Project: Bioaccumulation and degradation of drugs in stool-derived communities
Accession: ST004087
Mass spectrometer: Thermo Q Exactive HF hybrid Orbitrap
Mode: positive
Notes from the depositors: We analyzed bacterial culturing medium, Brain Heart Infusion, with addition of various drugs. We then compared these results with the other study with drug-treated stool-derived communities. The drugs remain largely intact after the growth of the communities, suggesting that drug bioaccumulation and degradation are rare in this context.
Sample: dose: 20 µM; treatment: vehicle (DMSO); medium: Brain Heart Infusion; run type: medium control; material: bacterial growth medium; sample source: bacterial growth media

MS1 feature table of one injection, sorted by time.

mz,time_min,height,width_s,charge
449.2007,1.96,4.0e5,3,-
586.3597,1.96,3.8e5,2,-
265.1183,1.96,3.6e5,7,-
257.1496,1.96,3.6e5,6,-
631.2514,1.96,3.6e5,2,-
225.1598,1.96,3.5e5,9,-
330.1813,1.96,3.5e5,3,-
342.1811,1.96,3.4e5,3,-
332.1815,1.96,3.3e5,3,-
431.2653,1.96,3.3e5,5,-
150.0662,1.96,3.3e5,2,-
254.2228,1.96,3.1e5,8,-
126.0663,1.96,4.0e6,1,1
203.1027,1.96,2.3e6,4,-
60.0643,1.96,2.1e6,9,-
172.1081,1.96,2.0e6,2,-
175.0866,1.96,2.0e6,2,-
318.2175,1.96,6.8e5,2,-
184.0968,1.96,6.6e5,3,-
248.1394,1.96,6.3e5,2,-
160.1333,1.96,6.0e5,5,-
428.2503,1.96,5.0e5,2,-
275.1602,1.96,4.9e5,7,-
193.0973,1.96,4.4e5,3,-
544.2765,1.96,3.3e5,2,-
188.0707,1.96,3.3e5,2,-
400.2555,1.96,3.2e5,2,-
239.1753,1.97,2.1e6,2,1
283.1287,1.97,7.1e5,3,-
60.0580,1.97,6.8e5,9,-
259.1035,1.97,6.3e5,2,-
84.0560,1.97,5.7e5,2,-
114.0552,1.97,5.5e5,6,-
390.1759,1.97,5.0e5,3,-
512.2872,1.97,4.0e5,5,-
218.0925,1.97,3.5e5,5,-
211.1190,1.98,1.4e6,3,-
313.1547,1.98,1.2e6,4,1
298.1146,1.98,8.3e5,3,-
117.1024,1.98,7.6e5,3,-
147.0553,1.98,7.2e5,3,-
177.1386,1.98,5.0e5,3,-
75.0688,1.98,4.8e5,2,-
158.0925,1.98,4.3e5,3,-
208.1558,1.98,4.3e5,2,-
285.1346,1.98,4.1e6,2,1
127.0728,1.98,2.5e6,2,-
402.3076,1.98,2.0e6,3,1
441.3072,1.98,1.6e6,5,1
138.1026,1.98,7.8e5,3,-
213.1597,1.98,4.6e5,6,-
169.0972,1.99,3.5e6,2,1
131.0948,1.99,2.5e6,2,1
200.0918,1.99,1.9e6,3,-
594.3977,1.99,1.7e6,2,1
109.0763,1.99,1.4e6,3,-
299.1965,1.99,1.1e6,4,1
303.1342,1.99,1.1e6,2,-
501.2940,1.99,5.2e5,2,-
553.3790,1.99,4.0e5,6,-
235.1078,1.99,3.9e5,2,-
148.1080,1.99,3.7e5,4,-
309.2033,1.99,3.5e5,2,-
63.0378,1.99,3.4e5,2,-
223.1553,1.99,3.3e5,3,-
252.1474,2.00,2.8e6,2,-
62.7869,2.00,2.7e6,2,-
62.7879,2.00,1.9e6,2,-
169.0608,2.00,1.7e6,3,-
100.0509,2.00,1.0e6,2,-
351.0751,2.00,8.3e5,2,-
110.0715,2.00,8.0e5,3,-
273.1323,2.00,7.7e5,2,-
625.3663,2.00,7.7e5,2,-
252.1697,2.00,6.9e5,3,-
626.3682,2.00,5.8e5,2,-
473.3443,2.00,5.6e5,2,-
280.9955,2.00,5.1e5,6,-
246.1335,2.00,4.6e5,6,-
85.0845,2.00,4.5e5,3,-
137.1414,2.00,3.9e5,2,-
291.1162,2.00,3.9e5,2,-
172.0716,2.00,3.8e5,3,-
366.2368,2.00,3.6e5,4,-
760.4237,2.00,3.4e5,2,-
746.4198,2.00,3.3e6,2,1
370.2084,2.00,1.7e6,2,-
186.0873,2.00,1.3e6,2,-
333.1808,2.00,8.8e5,2,-
273.1598,2.00,8.1e5,2,-
99.0556,2.00,7.7e5,2,-
81.0452,2.00,4.9e5,2,-
219.1240,2.00,4.4e5,3,-
358.1871,2.00,3.5e5,2,-
184.1445,2.00,3.4e5,3,-
189.1022,2.00,3.1e5,2,-
102.1280,2.01,4.0e6,3,-
264.1707,2.01,2.1e6,3,1
518.2586,2.01,1.5e6,3,1
247.1189,2.01,1.3e6,2,-
196.0969,2.01,1.2e6,3,-
74.0603,2.01,1.0e6,2,-
534.2327,2.01,7.4e5,2,-
221.0920,2.01,6.2e5,5,-
429.3072,2.01,6.0e5,4,-
198.1601,2.01,5.5e5,2,-
839.5218,2.01,5.2e5,2,-
271.1438,2.01,4.9e5,2,-
550.1957,2.01,4.8e5,3,-
199.1189,2.01,4.5e5,2,-
124.0672,2.01,3.8e5,2,-
282.1336,2.01,3.4e5,3,-
139.0866,2.02,4.1e6,3,1
740.4555,2.02,3.2e6,2,1
88.1125,2.02,2.6e6,10,-
215.0485,2.02,8.0e5,5,-
554.3298,2.02,7.9e5,4,1
310.1871,2.02,7.9e5,2,-
671.4127,2.02,6.7e5,3,1
221.1284,2.02,5.5e5,3,-
588.4330,2.02,5.4e5,2,-
572.3449,2.02,5.2e5,3,-
215.1025,2.02,4.7e5,5,-
871.4919,2.02,4.7e5,3,1
134.1176,2.02,4.6e5,2,-
116.1072,2.02,4.5e5,12,-
390.2237,2.02,3.8e5,4,-
285.1238,2.02,3.4e5,5,-
803.4402,2.02,3.2e5,2,-
470.2613,2.02,3.2e5,9,-
200.1030,2.02,2.5e6,3,1
419.2149,2.02,2.3e6,2,1
627.3169,2.02,1.0e6,3,1
607.3193,2.02,6.0e5,2,-
217.1295,2.02,5.0e5,2,-
223.0937,2.03,4.3e6,2,1
216.0980,2.03,2.3e6,4,-
239.1390,2.03,1.2e6,3,-
163.1230,2.03,1.2e6,2,-
366.2249,2.03,5.9e5,2,-
199.0714,2.03,4.8e5,5,-
152.0706,2.03,4.6e5,2,-
113.0478,2.03,4.4e5,2,-
301.1548,2.03,3.8e5,2,-
165.1135,2.03,3.7e5,4,-
283.1652,2.03,3.5e5,6,-
241.1005,2.03,3.4e5,5,-
489.3648,2.04,4.2e6,2,1
303.2391,2.04,3.7e6,2,1
452.2506,2.04,1.9e6,5,1
61.2958,2.04,1.8e6,3,-
60.0643,2.04,1.4e6,3,-
362.1936,2.04,1.4e6,3,1
61.2968,2.04,1.3e6,3,-
374.1711,2.04,1.2e6,4,1
328.1657,2.04,1.2e6,2,-
246.1833,2.04,1.0e6,3,-
287.1424,2.04,8.9e5,3,-
345.1107,2.04,7.3e5,3,-
561.3131,2.04,7.3e5,3,1
531.3291,2.04,7.2e5,2,-
240.1018,2.04,6.5e5,2,-
267.1688,2.04,6.2e5,4,-
692.3978,2.04,5.7e5,3,1
259.1289,2.04,5.2e5,3,-
717.4553,2.04,5.0e5,2,-
137.0710,2.04,4.7e5,3,-
434.2765,2.04,3.7e5,3,-
199.1806,2.04,3.6e5,11,-
118.3171,2.04,3.6e5,2,-
289.2234,2.04,3.5e5,2,-
410.2103,2.04,3.3e5,5,-
586.4176,2.04,3.3e5,2,-
228.1706,2.04,1.4e6,3,-
327.2390,2.04,9.0e5,3,-
332.2080,2.04,6.6e5,2,-
644.4131,2.04,5.4e5,3,1
98.0604,2.04,3.4e5,3,-
228.1231,2.04,3.3e5,3,-
203.1391,2.04,3.3e5,2,-
445.2446,2.05,1.1e6,4,2
540.3759,2.05,9.7e5,3,1
303.1339,2.05,8.1e5,2,-
166.1339,2.05,5.8e5,4,-
523.3604,2.05,5.3e5,2,-
244.0968,2.05,3.9e5,2,-
102.1280,2.06,3.6e6,2,-
378.2390,2.06,2.9e6,3,1
496.3238,2.06,9.5e5,3,1
401.2761,2.06,8.8e5,3,1
348.1555,2.06,5.9e5,3,-
417.2494,2.06,4.6e5,3,-
128.0707,2.06,4.4e5,17,-
225.1598,2.06,3.8e5,3,-
208.1081,2.06,3.5e5,2,-
498.3290,2.07,2.0e6,3,1
131.1180,2.07,2.0e6,4,-
249.0905,2.07,1.2e6,3,-
101.0712,2.07,6.7e5,5,-
233.0591,2.07,6.6e5,4,-
228.0979,2.07,5.8e5,3,-
324.1453,2.07,5.6e5,2,-
392.1815,2.07,5.5e5,3,-
678.4191,2.07,5.0e5,3,1
435.2606,2.07,4.7e5,3,-
684.3721,2.07,4.4e5,2,-
429.2350,2.07,4.4e5,3,-
157.0973,2.07,4.2e5,4,-
538.3602,2.07,3.1e5,5,-
268.1292,2.07,2.0e6,3,1
232.1183,2.07,1.2e6,3,-
155.1179,2.07,1.2e6,2,-
151.0867,2.07,9.3e5,3,-
359.2079,2.07,7.2e5,2,-
154.1088,2.07,5.6e5,3,-
301.2485,2.07,4.6e5,2,-
316.1869,2.07,3.5e5,5,-
240.1230,2.07,3.2e5,3,-
171.1128,2.08,3.0e6,2,1
140.0706,2.08,2.6e6,3,1
113.0712,2.08,2.0e6,2,-
174.1238,2.08,1.4e6,3,-
192.0873,2.08,1.3e6,3,-
239.0849,2.08,1.1e6,3,-
282.1925,2.08,9.6e5,2,-
415.2915,2.08,9.4e5,6,-
238.1187,2.08,8.6e5,3,-
176.0918,2.08,8.2e5,4,-
106.0865,2.08,8.0e5,2,-
158.0812,2.08,5.9e5,3,-
172.1080,2.08,4.8e5,4,-
273.1444,2.08,4.8e5,4,-
150.0663,2.08,4.6e5,3,-
60.0579,2.08,4.6e5,2,-
296.1967,2.08,3.4e5,6,-
126.0915,2.08,3.2e5,2,-
350.2077,2.08,3.1e5,5,-
636.3393,2.09,4.3e6,3,1
314.0918,2.09,3.9e6,3,-
377.1456,2.09,2.3e6,2,1
273.1267,2.09,2.2e6,2,1
210.1126,2.09,1.4e6,3,-
270.2176,2.09,8.4e5,2,-
532.3135,2.09,6.7e5,3,-
143.1179,2.09,6.5e5,4,-
414.2235,2.09,6.5e5,3,-
285.1555,2.09,5.6e5,2,-
708.4298,2.09,5.4e5,2,-
149.0234,2.09,5.1e5,25,-
408.2495,2.09,5.0e5,3,-
411.2240,2.09,3.1e5,4,-
319.1655,2.09,1.3e6,3,1
172.0968,2.09,9.8e5,3,-
337.2234,2.09,8.1e5,3,-
147.0764,2.09,7.5e5,2,-
185.1284,2.09,5.3e5,3,-
643.3812,2.09,3.9e5,2,-
388.2920,2.10,1.2e6,3,-
252.1820,2.10,1.0e6,2,-
176.1281,2.10,1.0e6,2,-
215.0847,2.10,3.9e5,2,-
102.1280,2.11,3.4e6,9,-
485.3448,2.11,2.8e6,3,1
234.1114,2.11,1.7e6,2,-
159.1128,2.11,1.4e6,2,-
199.1441,2.11,1.2e6,4,-
215.1390,2.11,1.2e6,3,-
739.4129,2.11,1.2e6,2,-
213.0871,2.11,1.0e6,3,-
301.2231,2.11,8.5e5,2,-
226.1544,2.11,8.1e5,1,-
150.0584,2.11,5.4e5,16,-
358.1431,2.11,5.1e5,4,-
218.1540,2.11,3.2e5,4,-
269.0881,2.11,3.7e6,3,1
110.0714,2.11,3.0e6,2,-
564.3506,2.11,2.5e6,2,-
256.2019,2.11,1.3e6,2,-
576.3502,2.11,1.3e6,2,-
302.5210,2.11,1.0e6,4,-
82.0536,2.11,9.3e5,2,-
449.2740,2.11,8.6e5,3,-
218.1388,2.11,7.5e5,2,-
207.1238,2.11,7.1e5,5,-
204.1228,2.11,6.3e5,2,-
217.1079,2.11,4.8e5,6,-
81.0457,2.11,4.5e5,2,-
293.2334,2.11,4.1e5,2,-
511.2508,2.11,3.3e5,2,-
154.0743,2.11,3.3e5,2,-
407.2387,2.12,3.0e6,3,1
231.1164,2.12,2.9e6,9,-
503.1998,2.12,2.1e6,2,-
60.0643,2.12,1.7e6,7,-
443.2499,2.12,1.4e6,2,-
562.3344,2.12,1.3e6,2,-
673.3188,2.12,1.1e6,2,1
271.1650,2.12,9.5e5,4,-
150.0774,2.12,8.0e5,2,-
126.0551,2.12,7.7e5,28,-
247.1289,2.12,5.9e5,5,-
465.2473,2.12,4.9e5,3,-
202.1227,2.12,4.7e5,26,-
327.1410,2.12,4.4e5,3,-
69.7057,2.12,4.4e5,3,-
385.2084,2.12,3.9e5,11,-
210.1235,2.12,3.8e5,7,-
238.1914,2.13,3.1e6,2,-
233.1032,2.13,8.4e5,2,-
287.1711,2.13,8.2e5,2,-
447.2603,2.13,6.1e5,8,-
400.2917,2.13,6.0e5,4,-
282.1815,2.13,5.7e5,8,-
185.0920,2.13,4.6e5,3,-
482.2970,2.13,4.5e5,2,-
249.1600,2.13,4.2e5,7,-
169.0971,2.13,2.7e6,3,-
694.4139,2.13,8.7e5,2,-
225.1233,2.13,8.6e5,3,-
69.7046,2.13,6.4e5,4,-
159.0916,2.13,4.2e5,2,-
130.0500,2.13,3.5e5,18,-
156.8352,2.13,3.3e5,4,-
357.2284,2.14,4.1e6,2,1
324.1455,2.14,3.5e6,2,-
83.0496,2.14,3.2e6,2,-
195.1605,2.14,3.0e6,2,1
344.1815,2.14,1.6e6,2,-
207.1129,2.14,1.1e6,2,-
649.3320,2.14,1.0e6,4,1
271.1892,2.14,9.2e5,2,-
67.5473,2.14,8.4e5,2,-
350.2072,2.14,7.8e5,2,-
544.3133,2.14,7.3e5,2,-
386.2758,2.14,7.1e5,5,-
314.1787,2.14,6.5e5,3,-
67.5485,2.14,6.3e5,2,-
394.2336,2.14,5.3e5,2,-
98.0716,2.14,4.9e5,2,-
261.1446,2.14,4.8e5,6,-
538.2748,2.14,4.3e5,3,-
589.3438,2.14,3.9e5,2,-
685.3659,2.14,3.5e5,3,-
269.1497,2.14,3.3e5,3,-
224.1757,2.15,2.5e6,2,-
297.1267,2.15,2.2e6,2,1
528.2485,2.15,1.7e6,3,-
754.4493,2.15,1.2e6,2,-
399.2598,2.15,1.1e6,6,-
214.1070,2.15,8.1e5,4,-
790.4130,2.15,7.8e5,7,1
680.3980,2.15,7.2e5,2,-
118.0976,2.15,7.1e5,2,-
273.1446,2.15,6.6e5,3,-
431.2320,2.15,5.9e5,5,-
396.2240,2.15,5.5e5,2,-
176.0819,2.15,4.9e5,2,-
275.1056,2.15,4.7e5,2,-
665.3053,2.15,3.9e5,2,-
297.1811,2.15,3.2e5,4,-
294.1672,2.16,2.2e6,2,-
183.1128,2.16,1.7e6,3,-
242.1133,2.16,1.2e6,4,-
202.1550,2.16,1.0e6,3,-
497.3449,2.16,5.6e5,3,-
253.1183,2.16,5.0e5,3,-
223.1442,2.16,4.7e5,10,-
293.1719,2.16,3.3e6,2,-
257.1007,2.16,2.6e6,2,-
235.1410,2.16,1.6e6,1,-
335.0436,2.16,1.5e6,2,-
76.0762,2.16,1.3e6,3,-
235.0929,2.16,9.1e5,2,-
273.0746,2.16,9.0e5,2,-
117.1024,2.16,8.5e5,2,-
413.2755,2.16,8.0e5,5,-
479.2863,2.16,6.6e5,2,-
346.1608,2.16,6.5e5,2,-
273.2174,2.16,4.7e5,2,-
507.2090,2.16,4.3e5,5,-
70.0657,2.16,3.5e5,6,-
725.3984,2.17,2.8e6,2,1
513.2688,2.17,9.7e5,2,-
126.0663,2.17,8.8e5,4,-
673.4031,2.17,8.3e5,2,-
549.3399,2.17,8.2e5,3,-
550.3355,2.17,7.6e5,2,-
217.1546,2.17,5.6e5,5,-
271.1401,2.17,3.4e5,4,-
546.3273,2.17,3.3e5,3,-
524.3444,2.18,2.5e6,3,1
581.3659,2.18,1.4e6,2,1
229.1547,2.18,1.3e6,5,-
657.3969,2.18,1.1e6,3,1
732.4663,2.18,9.9e5,2,-
422.2398,2.18,8.5e5,3,-
158.0964,2.18,7.4e5,2,-
374.2761,2.18,5.6e5,3,-
276.1708,2.18,4.1e6,2,1
221.1034,2.18,2.3e6,2,-
